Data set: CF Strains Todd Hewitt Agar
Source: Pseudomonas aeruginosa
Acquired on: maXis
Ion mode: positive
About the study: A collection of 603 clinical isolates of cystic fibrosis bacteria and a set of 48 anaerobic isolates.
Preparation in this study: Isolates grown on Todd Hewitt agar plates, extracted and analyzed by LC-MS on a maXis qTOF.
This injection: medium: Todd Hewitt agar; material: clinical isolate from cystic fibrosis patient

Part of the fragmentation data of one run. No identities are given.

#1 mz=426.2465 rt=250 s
**dominant (above 50% of base peak)** 229.1526
**major (20-50%)** 152.0811, 251.1501, 293.1613, 349.1862, 377.1794
**minor (5-20%)** 110.0676, 183.1478, 223.1497, 230.1539, 236.1007, 247.1523, 254.1115, 275.1498, 294.1648, 367.2001, 378.1823, 395.1870

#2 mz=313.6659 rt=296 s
**dominant (above 50% of base peak)** 273.1325
**major (20-50%)** 116.0679, 123.0815, 178.0624, 206.0520, 273.1914, 274.1400
**minor (5-20%)** 120.9647, 123.1124, 143.0928, 149.0112, 156.0928, 159.0824, 178.0900, 188.0538, 219.0900, 231.1237, 267.1888

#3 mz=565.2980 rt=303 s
**dominant (above 50% of base peak)** 230.1115
**major (20-50%)** 193.0953, 226.1273, 446.1975, 565.3030
**minor (5-20%)** 221.0935, 281.1609, 305.8538, 309.1795, 335.1721, 358.2103, 393.2470, 415.1872, 452.2487, 460.1930, 468.2400, 521.2291, 535.8121

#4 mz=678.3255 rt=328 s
**dominant (above 50% of base peak)** 325.1277
**major (20-50%)** 131.0036, 183.1490, 211.1408, 229.1557, 326.1383, 353.1224
**minor (5-20%)** 116.0633, 153.0431, 203.0695, 226.1343, 241.0011, 258.0543, 326.1660, 327.1952, 410.0107, 498.1888, 617.0970

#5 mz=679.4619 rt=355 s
**dominant (above 50% of base peak)** 679.4609
**minor (5-20%)** 123.1148, 130.9984, 188.9938, 242.0331, 290.1113, 317.1654, 322.1377, 329.2338, 340.1402, 356.0280, 384.9344, 413.9126, 439.8346, 597.1378, 624.8649, 641.0525, 665.4874

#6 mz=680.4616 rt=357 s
**dominant (above 50% of base peak)** 680.4619
**major (20-50%)** 163.0714, 176.0613, 223.0480, 257.1311, 284.9270, 285.1821, 287.0921, 290.1620, 291.0771, 292.0071, 343.1900, 376.6832, 381.9254, 402.9889, 504.9786, 523.1057, 559.5706

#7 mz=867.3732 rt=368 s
**dominant (above 50% of base peak)** 453.1673
**major (20-50%)** 454.1719
**minor (5-20%)** 455.1693
**trace (below 5%)** 235.1304, 269.0476, 288.0897, 349.3451, 386.7498, 389.2559, 427.1815, 437.1935, 452.0394, 453.3079, 453.8177, 454.2675, 455.2510, 456.1715, 475.4479

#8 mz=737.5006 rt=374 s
**dominant (above 50% of base peak)** 737.5002
**minor (5-20%)** 124.0827, 176.0638, 234.1760, 320.0036, 345.8167, 346.1162, 351.1680, 365.2084, 366.2120, 425.0966, 437.1958, 507.0351, 507.7829, 513.8127, 720.3480, 725.0134, 734.5457

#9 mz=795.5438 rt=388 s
**dominant (above 50% of base peak)** 795.5439
**minor (5-20%)** 52.9781, 140.0768, 151.0134, 156.9881, 184.0739, 353.1786, 357.1536, 461.9769, 464.9256, 471.2436, 482.3559, 535.7886, 537.3174, 594.7685, 705.2482, 710.9560, 790.5712

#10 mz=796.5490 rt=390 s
**dominant (above 50% of base peak)** 212.9485, 314.1486, 353.9336, 396.0980, 437.1986, 452.2778, 455.2463, 533.0312, 559.9176, 570.8792, 647.2182, 650.6821, 656.3127, 663.4467, 666.9999, 725.0289, 781.0829, 796.5508

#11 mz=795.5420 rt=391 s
**dominant (above 50% of base peak)** 795.5500
**minor (5-20%)** 136.0804, 182.1213, 202.1047, 229.1638, 231.0757, 378.6534, 389.7348, 392.2348, 425.2446, 549.5338, 592.9092, 598.2457, 611.0233, 739.2358, 773.5576, 790.6039, 791.2397

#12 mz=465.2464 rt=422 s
**dominant (above 50% of base peak)** 465.2456
**minor (5-20%)** 134.0796, 149.0148, 155.1309, 173.0960, 195.0902, 202.1161, 212.0246, 258.9803, 260.9482, 279.0154, 300.8442, 303.1554, 353.1869, 372.1559, 398.0161, 420.1687, 423.1813

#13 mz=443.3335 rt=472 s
**dominant (above 50% of base peak)** 443.3353
**minor (5-20%)** 80.0145, 86.8773, 104.9902, 131.0812, 135.0759, 164.9223, 184.8898, 184.9709, 196.9495, 225.8626, 277.2087, 321.3997, 327.0841, 354.6754, 356.0170, 356.9441, 439.5347

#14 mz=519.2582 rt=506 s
**dominant (above 50% of base peak)** 519.2595
**major (20-50%)** 307.1072
**minor (5-20%)** 102.0873, 135.1148, 202.0450, 215.9761, 242.8435, 251.0491, 255.0914, 261.1242, 308.1174, 312.1925, 353.2653, 363.1692, 388.2090, 419.2391, 419.9639, 517.3438

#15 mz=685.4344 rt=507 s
**dominant (above 50% of base peak)** 353.2651, 685.4349
**major (20-50%)** 354.2676
**minor (5-20%)** 355.2686
**trace (below 5%)** 89.0623, 117.0891, 124.0859, 136.1150, 221.1339, 270.9681, 310.1833, 395.3625, 448.5231, 528.2323, 577.5006, 608.4080, 645.0556, 677.8891

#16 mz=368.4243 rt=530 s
**dominant (above 50% of base peak)** 368.4283
**major (20-50%)** 324.3233
**minor (5-20%)** 184.1713, 209.0937, 229.1035, 239.9283, 246.1419, 312.0139, 325.3303, 325.3925, 336.3122

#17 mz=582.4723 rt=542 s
**dominant (above 50% of base peak)** 368.3521
**major (20-50%)** 123.1174, 311.2910, 369.3525
**minor (5-20%)** 73.9731, 87.0421, 102.0914, 122.0998, 228.1593, 260.1454, 282.2684, 312.2987, 331.2128, 368.0782, 370.3599, 394.3686, 539.4161, 582.4786

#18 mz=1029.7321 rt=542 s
**dominant (above 50% of base peak)** 367.2822, 685.4380
**major (20-50%)** 365.1339, 366.1408, 368.2831, 369.4292, 577.5213, 686.4374, 687.4395
**minor (5-20%)** 368.9865, 427.1112, 437.2028, 473.0318, 503.9998, 663.4416, 697.0365, 1025.6720, 1026.6517

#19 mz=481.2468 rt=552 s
**dominant (above 50% of base peak)** 481.2462
**minor (5-20%)** 102.0874, 117.0978, 135.1172, 183.1420, 229.1936, 235.9052, 251.1256, 256.2231, 287.0614, 293.0880, 336.0933, 345.7613, 381.2919, 415.1871, 425.1812, 459.2594, 477.8783

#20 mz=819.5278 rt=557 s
**dominant (above 50% of base peak)** 685.4319, 686.4274
**major (20-50%)** 157.0836, 157.1051
**minor (5-20%)** 45.9810, 117.0909, 133.0913, 158.1183, 213.1138, 242.1902, 250.1120, 326.9393, 427.3534, 578.5229, 667.4411, 687.4379, 687.4929, 688.5127

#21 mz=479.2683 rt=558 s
**dominant (above 50% of base peak)** 479.2683
**minor (5-20%)** 82.9427, 102.0694, 118.0873, 129.0631, 153.0996, 159.0624, 190.9747, 231.2085, 290.8293, 291.1005, 311.1138, 326.7385, 338.1045, 407.2217, 455.0262, 476.2979, 477.4396

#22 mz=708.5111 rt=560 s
**dominant (above 50% of base peak)** 495.2627, 551.3264, 607.3900, 663.4543
**major (20-50%)** 496.2666, 552.3263, 608.3909, 609.3989, 664.4548
**minor (5-20%)** 117.0913, 131.0718, 151.0820, 357.3793, 439.2122, 486.3944, 502.4080, 665.4598, 705.5071

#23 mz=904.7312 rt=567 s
**dominant (above 50% of base peak)** 242.2825
**major (20-50%)** 225.9518, 241.1765, 243.2939, 263.1714, 551.3262, 607.3895, 608.3931, 663.4515, 664.4522
**minor (5-20%)** 79.0906, 133.0868, 196.1687, 347.2524, 349.2446, 383.3130, 393.2980, 438.2552

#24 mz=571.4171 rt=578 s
**dominant (above 50% of base peak)** 571.4193
**minor (5-20%)** 89.0585, 110.1086, 118.0851, 133.0832, 134.0911, 162.0573, 177.1190, 188.0983, 197.1165, 200.0973, 313.3424, 347.1668, 369.6859, 377.2087, 503.0991, 519.2656, 567.4033

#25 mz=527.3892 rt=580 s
**dominant (above 50% of base peak)** 527.3897
**minor (5-20%)** 85.0980, 106.0905, 109.1010, 193.1477, 205.1904, 211.0520, 260.1095, 268.1149, 295.0999, 302.8182, 313.3062, 313.7533, 377.2257, 396.6550, 420.3786, 468.6997, 512.2977

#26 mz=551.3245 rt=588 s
**dominant (above 50% of base peak)** 551.3270
**minor (5-20%)** 177.1074, 204.0652, 205.0802, 229.1909, 268.3017, 305.2980, 380.6638, 419.2603, 467.2138, 470.7957, 494.3363, 498.3222, 502.3910, 507.2968, 508.3032, 516.1407, 549.5898

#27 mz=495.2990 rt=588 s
**dominant (above 50% of base peak)** 495.2973
**minor (5-20%)** 118.0917, 138.9875, 159.1252, 162.0930, 170.0805, 242.2867, 295.1851, 307.1243, 322.8088, 362.2061, 369.3576, 377.2660, 459.4048, 492.4640, 493.2275, 493.3055, 493.4615

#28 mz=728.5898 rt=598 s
**dominant (above 50% of base peak)** 685.4370, 686.4396
**major (20-50%)** 687.4406
**minor (5-20%)** 107.9708, 133.0866, 145.0856, 177.1167, 688.4343, 726.5031
**trace (below 5%)** 87.0454, 117.0938, 118.0832, 167.1843, 184.0799, 201.1114, 460.2622, 545.4336, 726.4825

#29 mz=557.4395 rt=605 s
**dominant (above 50% of base peak)** 557.4390
**minor (5-20%)** 115.0716, 167.0632, 355.1880, 364.4073, 401.2505, 457.2744, 491.1675, 529.1835, 549.4728, 554.3719, 554.8869, 555.3862
**trace (below 5%)** 137.0979, 147.0048, 194.0169, 284.8221, 392.3684

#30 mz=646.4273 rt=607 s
**dominant (above 50% of base peak)** 646.4226
**major (20-50%)** 545.3804
**minor (5-20%)** 117.0936, 139.0344, 157.1197, 183.0616, 206.1434, 218.1498, 223.8815, 237.1621, 253.0988, 295.1852, 323.9385, 349.1784, 371.2552, 451.3576, 576.3414, 643.9465

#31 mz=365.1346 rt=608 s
**dominant (above 50% of base peak)** 81.0796, 82.0617, 85.1058, 119.0442, 138.8681, 149.1361, 154.8364, 161.0948, 162.0475, 183.1836, 202.1529, 292.1295, 293.2586, 326.2253, 349.1635, 363.1616, 363.1868, 363.3270

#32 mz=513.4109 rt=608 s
**dominant (above 50% of base peak)** 513.4108
**minor (5-20%)** 59.9861, 89.0605, 105.0675, 137.1328, 209.1138, 256.2634, 285.8456, 366.7869, 463.8166, 484.6863, 510.3564, 511.3889, 511.5081
**trace (below 5%)** 243.9293, 246.1606, 260.7746, 435.3224

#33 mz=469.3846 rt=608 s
**dominant (above 50% of base peak)** 469.3863
**minor (5-20%)** 79.0517, 116.0526, 149.1311, 163.1500, 189.1222, 189.1577, 198.9644, 214.2591, 227.2045, 255.1902, 325.2061, 354.3831, 422.7230, 451.3615, 451.4755, 467.2222, 467.3167

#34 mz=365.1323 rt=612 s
**dominant (above 50% of base peak)** 105.0672, 123.1122, 132.8940, 149.0531, 149.1270, 151.1427, 163.0784, 166.1570, 169.0497, 173.0587, 184.1869, 283.1303, 284.2922, 347.7447, 363.1628, 363.2158
**major (20-50%)** 303.1854, 329.2363

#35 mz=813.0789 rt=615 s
**dominant (above 50% of base peak)** 117.0937, 157.1026, 186.1194, 215.1423, 233.1749
**major (20-50%)** 87.0467, 173.1216, 175.1333, 216.1460, 273.1793, 303.7188, 313.2033, 331.2264, 431.8196, 475.2997, 810.5508, 811.5474, 813.0854

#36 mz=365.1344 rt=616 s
**dominant (above 50% of base peak)** 88.0744, 109.0971, 114.1330, 172.1109, 184.1883, 184.8910, 305.1575, 339.7986, 363.1759, 363.3337
**major (20-50%)** 165.9702, 183.1795, 202.1298, 203.2278, 263.0874, 284.2859, 331.8208

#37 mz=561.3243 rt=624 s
**dominant (above 50% of base peak)** 363.1682, 559.3769
**major (20-50%)** 307.1077, 310.3079, 357.1424, 419.2320, 515.3090, 558.4417, 559.5104
**minor (5-20%)** 133.1074, 134.1599, 208.8578, 233.1105, 282.3186, 327.3372, 364.1728, 377.3118, 461.2595

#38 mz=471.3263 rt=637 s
**dominant (above 50% of base peak)** 471.3311
**major (20-50%)** 469.3332, 469.3836
**minor (5-20%)** 154.0873, 172.1082, 177.0117, 179.0674, 181.0841, 200.9584, 235.0872, 281.1370, 301.2847, 325.7971, 336.8037, 354.3523, 363.1705, 385.2531, 436.9031

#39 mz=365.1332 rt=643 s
**dominant (above 50% of base peak)** 108.0758, 125.0966, 146.0926, 161.1172, 172.1136, 177.9786, 183.1871, 184.1980, 206.2287, 217.0845, 226.9449, 240.9205, 266.2797, 349.3188
**major (20-50%)** 247.0750

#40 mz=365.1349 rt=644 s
**dominant (above 50% of base peak)** 183.1848
**major (20-50%)** 72.9408, 116.9302, 119.0897, 163.0004, 184.1714, 229.0586, 241.0815, 249.1735, 310.1209, 338.2000, 352.4065
**minor (5-20%)** 107.0822, 299.1329, 345.3110, 349.3233

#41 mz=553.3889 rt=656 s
**dominant (above 50% of base peak)** 313.1801, 550.6283, 553.3907
**major (20-50%)** 314.1816, 315.1839, 551.3546, 551.6296
**minor (5-20%)** 87.0422, 124.0384, 218.9431, 226.9451, 263.2039, 295.0415, 312.1719, 313.2211, 343.1382, 489.3321, 551.2870

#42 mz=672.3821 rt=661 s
**dominant (above 50% of base peak)** 672.3756
**major (20-50%)** 87.0458, 109.0619, 184.8922, 203.1799, 216.9181, 223.1012, 265.2104, 268.9987, 296.2549, 302.2038, 413.2672, 419.2355, 631.3710, 669.4184, 669.6163, 670.4323, 670.5195

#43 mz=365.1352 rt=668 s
**dominant (above 50% of base peak)** 90.9768, 183.1962, 184.8871, 221.0811, 275.1109, 295.1375, 297.0908, 312.3409, 319.1122, 349.3226
**major (20-50%)** 170.0961, 188.0686, 216.9184, 284.2900, 309.1590, 363.1642

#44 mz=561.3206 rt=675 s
**dominant (above 50% of base peak)** 559.5100, 561.3257
**major (20-50%)** 310.3169, 515.3150, 559.3815
**minor (5-20%)** 90.9785, 119.0829, 121.0980, 162.0496, 167.9995, 252.8768, 342.9720, 389.1808, 413.3254, 448.3082, 488.7906, 525.3256, 558.8266

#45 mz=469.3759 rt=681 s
**dominant (above 50% of base peak)** 248.1601, 466.5397
**major (20-50%)** 153.0427, 183.8930, 215.2549, 217.0026, 240.2357, 244.9544, 248.9060, 259.0337, 266.9812, 270.1339, 297.1548, 331.1798, 341.3244, 357.1335, 413.2564, 425.3172

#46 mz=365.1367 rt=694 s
**dominant (above 50% of base peak)** 90.9768, 163.0029, 183.1773, 184.1715, 184.8898, 210.0465, 214.0557, 227.9498, 234.0833, 261.1378, 263.8464, 265.0879, 305.1559, 339.2171, 359.0768
**major (20-50%)** 235.8140, 346.6866

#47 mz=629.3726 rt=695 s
**dominant (above 50% of base peak)** 629.3727
**minor (5-20%)** 97.0769, 115.0868, 116.1147, 117.0914, 175.0367, 216.9241, 233.1776, 253.8867, 327.3391, 352.2762, 352.3045, 369.3097, 439.1468, 445.1662, 585.3915, 625.5457, 626.5491

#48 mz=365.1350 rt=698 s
**dominant (above 50% of base peak)** 85.1002, 90.9770, 124.1138, 129.0655, 158.9622, 226.9572, 244.1095, 261.1408, 336.8777, 349.3380, 353.1605, 365.1304
**major (20-50%)** 347.1492

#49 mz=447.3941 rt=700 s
**dominant (above 50% of base peak)** 445.2379
**major (20-50%)** 243.9378, 291.1573, 307.8935
**minor (5-20%)** 90.9783, 158.9638, 175.0334, 176.0589, 177.0459, 225.9871, 227.0882, 244.0496, 255.2337, 294.3068, 399.2346, 403.3465, 406.3985, 445.1855

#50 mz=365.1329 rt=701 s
**dominant (above 50% of base peak)** 90.9742, 162.0539, 183.1914, 184.1647, 308.2380
**major (20-50%)** 51.0340, 88.0553, 149.0792, 158.9612, 277.0742, 302.0431, 305.1605, 308.1647, 363.1501
**minor (5-20%)** 184.8855

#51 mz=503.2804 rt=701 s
**dominant (above 50% of base peak)** 503.2781
**minor (5-20%)** 135.0264, 160.0307, 162.0437, 162.9975, 168.0734, 175.0460, 176.0667, 198.8692, 277.7430, 301.2179, 369.0266, 371.1414, 409.2074, 451.4219, 459.3769, 501.3085, 501.4704

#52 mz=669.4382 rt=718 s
**dominant (above 50% of base peak)** 669.4400
**minor (5-20%)** 87.0517, 123.0422, 131.0790, 132.1075, 177.1739, 183.0646, 200.9537, 213.1843, 246.9696, 322.0847, 530.3726, 531.3730, 586.4481, 608.0013, 666.5984, 667.5595, 667.7778

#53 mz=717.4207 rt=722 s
**dominant (above 50% of base peak)** 497.2756
**major (20-50%)** 226.9516, 498.2771
**minor (5-20%)** 158.9608, 174.9468, 181.9491, 193.1602, 215.1207, 215.1674, 228.1496, 265.0221, 273.1778, 275.1263, 362.9355, 396.2359, 453.2374, 497.1852, 715.6165

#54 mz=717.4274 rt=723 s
**dominant (above 50% of base peak)** 497.2823
**major (20-50%)** 498.2830
**minor (5-20%)** 107.9709, 132.0002, 152.1154, 275.1180, 291.0914, 311.3060, 327.3185, 442.3366, 467.9673, 480.0641, 499.2867, 585.5519, 646.6093, 655.4349, 656.5194, 717.4292

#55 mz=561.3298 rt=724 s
**dominant (above 50% of base peak)** 559.5141, 561.3261
**major (20-50%)** 176.0662, 516.3135, 559.3859, 559.4389
**minor (5-20%)** 150.0970, 158.9802, 175.0372, 176.0762, 216.9218, 218.9144, 267.2728, 282.3131, 310.3071, 364.3479, 379.9786, 558.4502

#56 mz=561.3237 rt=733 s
**dominant (above 50% of base peak)** 559.3798, 561.3275
**major (20-50%)** 559.5139
**minor (5-20%)** 132.0958, 163.1246, 176.0665, 239.1038, 268.0411, 298.3596, 299.1486, 371.7185, 469.3129, 495.4107, 501.2997, 520.5805, 558.6068, 559.1942, 559.4401

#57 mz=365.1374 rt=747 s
**dominant (above 50% of base peak)** 90.9776, 183.1911
**major (20-50%)** 141.9591, 158.9629, 161.0147, 166.1581, 226.9521, 226.9731, 228.1757, 230.9829, 239.1540, 271.7392, 299.1787, 311.2783, 352.4002, 357.2758
**minor (5-20%)** 164.1247

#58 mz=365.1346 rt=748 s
**dominant (above 50% of base peak)** 80.9454, 90.9768, 95.0875, 182.1483, 226.2122, 226.9454, 234.1380, 282.0353, 299.1673, 301.2236, 324.3286, 347.1790, 363.1566
**major (20-50%)** 158.9648, 282.1421, 321.1609, 348.1724, 363.2096

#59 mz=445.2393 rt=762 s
**dominant (above 50% of base peak)** 445.2379
**major (20-50%)** 443.3368
**minor (5-20%)** 90.9767, 92.0931, 106.9670, 140.0417, 158.9595, 176.0665, 268.2592, 287.1424, 293.1698, 376.9801, 380.9969, 385.1721, 396.9971, 399.2387, 399.3097, 443.3768

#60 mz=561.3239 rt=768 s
**dominant (above 50% of base peak)** 559.3778, 561.3252
**major (20-50%)** 515.3199, 559.5122
**minor (5-20%)** 48.0515, 120.9866, 200.9728, 238.9499, 256.2645, 282.2710, 323.9523, 344.1330, 351.4214, 384.1503, 456.1292, 473.2483, 522.3732, 558.4418
